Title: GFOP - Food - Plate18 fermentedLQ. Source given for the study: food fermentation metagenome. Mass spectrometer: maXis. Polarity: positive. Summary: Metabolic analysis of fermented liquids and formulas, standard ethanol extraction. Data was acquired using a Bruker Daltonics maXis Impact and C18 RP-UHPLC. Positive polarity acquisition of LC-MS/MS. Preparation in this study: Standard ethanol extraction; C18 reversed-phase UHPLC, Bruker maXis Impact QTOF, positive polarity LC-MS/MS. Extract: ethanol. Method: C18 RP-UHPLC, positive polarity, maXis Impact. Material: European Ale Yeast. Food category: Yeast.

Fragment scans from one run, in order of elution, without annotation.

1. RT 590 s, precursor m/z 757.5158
| m/z | rel. int. |
|---|---|
| 117.0908 | 2 |
| 157.1030 | 1 |
| 175.1327 | 1 |
| 186.1240 | 1 |
| 233.1736 | 1 |
| 331.2098 | 1 |
| 389.2502 | 2 |
| 447.2933 | 3 |
| 448.2951 | 1 |
| 505.3340 | 3 |
| 506.3382 | 1 |
| 563.3754 | 2 |
| 564.3793 | 1 |
| 621.4143 | 2 |
| 622.4189 | 1 |
| 679.4582 | 2 |
| 737.5023 | 1 |
| 757.5154 | 100 |

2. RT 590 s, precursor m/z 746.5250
| m/z | rel. int. |
|---|---|
| 117.0911 | 69 |
| 157.1031 | 25 |
| 157.1210 | 28 |
| 175.1326 | 64 |
| 186.1232 | 33 |
| 233.1743 | 35 |
| 313.1975 | 23 |
| 331.2076 | 31 |
| 389.2501 | 86 |
| 447.2911 | 100 |
| 448.2953 | 27 |
| 505.3322 | 89 |
| 506.3374 | 26 |
| 563.3743 | 81 |
| 564.3786 | 25 |
| 621.4156 | 71 |
| 679.4582 | 51 |
| 737.5010 | 34 |

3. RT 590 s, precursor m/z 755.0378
| m/z | rel. int. |
|---|---|
| 117.0914 | 59 |
| 157.1036 | 32 |
| 157.1208 | 24 |
| 175.1322 | 43 |
| 186.1231 | 40 |
| 233.1745 | 29 |
| 331.2089 | 23 |
| 389.2510 | 79 |
| 447.2923 | 100 |
| 448.2954 | 22 |
| 505.3333 | 91 |
| 506.3361 | 24 |
| 563.3748 | 87 |
| 621.4158 | 66 |
| 622.4200 | 29 |
| 679.4575 | 61 |
| 680.4614 | 24 |
| 737.5013 | 41 |

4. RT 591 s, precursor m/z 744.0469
| m/z | rel. int. |
|---|---|
| 117.0908 | 67 |
| 157.1036 | 21 |
| 157.1204 | 23 |
| 175.1323 | 56 |
| 186.1229 | 24 |
| 233.1741 | 32 |
| 313.1971 | 24 |
| 331.2086 | 28 |
| 389.2500 | 80 |
| 447.2915 | 100 |
| 448.2954 | 21 |
| 505.3338 | 90 |
| 506.3369 | 21 |
| 563.3752 | 76 |
| 564.3783 | 20 |
| 621.4172 | 72 |
| 679.4578 | 55 |
| 737.4998 | 40 |

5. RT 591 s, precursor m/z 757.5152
| m/z | rel. int. |
|---|---|
| 117.0907 | 1 |
| 157.1031 | 1 |
| 175.1329 | 1 |
| 186.1233 | 1 |
| 233.1733 | 1 |
| 331.2081 | 1 |
| 389.2504 | 2 |
| 447.2911 | 2 |
| 448.2957 | 1 |
| 505.3328 | 2 |
| 506.3362 | 1 |
| 563.3741 | 2 |
| 564.3789 | 1 |
| 621.4159 | 2 |
| 622.4200 | 1 |
| 679.4577 | 2 |
| 737.5004 | 1 |
| 757.5151 | 100 |

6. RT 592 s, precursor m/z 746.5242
| m/z | rel. int. |
|---|---|
| 117.0909 | 62 |
| 157.1038 | 23 |
| 157.1202 | 25 |
| 175.1323 | 55 |
| 186.1235 | 25 |
| 233.1739 | 29 |
| 313.1973 | 23 |
| 331.2075 | 28 |
| 389.2498 | 80 |
| 447.2910 | 100 |
| 448.2945 | 24 |
| 505.3329 | 88 |
| 506.3362 | 23 |
| 563.3741 | 80 |
| 564.3776 | 25 |
| 621.4169 | 64 |
| 679.4579 | 51 |
| 737.4990 | 36 |

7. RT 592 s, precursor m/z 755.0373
| m/z | rel. int. |
|---|---|
| 117.0910 | 48 |
| 157.1032 | 31 |
| 175.1321 | 47 |
| 186.1232 | 39 |
| 233.1740 | 31 |
| 331.2084 | 25 |
| 389.2500 | 70 |
| 447.2909 | 100 |
| 448.2950 | 22 |
| 505.3322 | 97 |
| 506.3349 | 25 |
| 563.3742 | 88 |
| 564.3779 | 27 |
| 621.4163 | 74 |
| 622.4191 | 26 |
| 679.4571 | 60 |
| 680.4609 | 24 |
| 737.4982 | 45 |

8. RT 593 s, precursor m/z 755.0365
| m/z | rel. int. |
|---|---|
| 117.0909 | 56 |
| 157.1032 | 31 |
| 175.1324 | 48 |
| 186.1235 | 45 |
| 233.1738 | 32 |
| 331.2073 | 25 |
| 389.2495 | 82 |
| 447.2911 | 100 |
| 448.2960 | 24 |
| 505.3322 | 100 |
| 506.3362 | 25 |
| 563.3735 | 100 |
| 564.3782 | 26 |
| 621.4155 | 87 |
| 622.4191 | 29 |
| 679.4579 | 64 |
| 680.4592 | 27 |
| 737.4983 | 45 |

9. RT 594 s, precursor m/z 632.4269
| m/z | rel. int. |
|---|---|
| 157.1186 | 2 |
| 611.4250 | 1 |
| 632.4255 | 100 |

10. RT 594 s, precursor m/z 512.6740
| m/z | rel. int. |
|---|---|
| 174.0713 | 21 |
| 175.0651 | 8 |
| 203.0930 | 6 |
| 204.0888 | 6 |
| 209.0288 | 10 |
| 232.1131 | 6 |
| 233.1095 | 8 |
| 247.0484 | 10 |
| 249.0590 | 15 |
| 251.0559 | 7 |
| 307.0990 | 7 |
| 331.2074 | 5 |
| 423.1870 | 5 |
| 447.2915 | 7 |
| 448.2950 | 5 |
| 505.3333 | 11 |
| 510.6684 | 9 |
| 512.6719 | 100 |

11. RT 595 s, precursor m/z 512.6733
| m/z | rel. int. |
|---|---|
| 148.9764 | 6 |
| 155.0785 | 11 |
| 174.0703 | 7 |
| 175.0687 | 9 |
| 203.0893 | 14 |
| 204.0910 | 6 |
| 209.0267 | 6 |
| 247.0444 | 11 |
| 249.0591 | 13 |
| 331.2090 | 5 |
| 365.1508 | 6 |
| 389.2517 | 17 |
| 423.1857 | 6 |
| 447.2884 | 9 |
| 481.2314 | 6 |
| 505.3300 | 11 |
| 511.0030 | 6 |
| 512.6721 | 100 |

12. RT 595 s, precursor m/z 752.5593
| m/z | rel. int. |
|---|---|
| 117.0908 | 43 |
| 157.1026 | 25 |
| 175.1318 | 40 |
| 186.1229 | 39 |
| 233.1730 | 21 |
| 313.1982 | 28 |
| 331.2075 | 27 |
| 389.2505 | 74 |
| 447.2904 | 100 |
| 505.3327 | 89 |
| 506.3380 | 20 |
| 563.3753 | 90 |
| 564.3784 | 23 |
| 621.4145 | 71 |
| 622.4169 | 20 |
| 679.4570 | 62 |
| 680.4617 | 21 |
| 737.5004 | 43 |
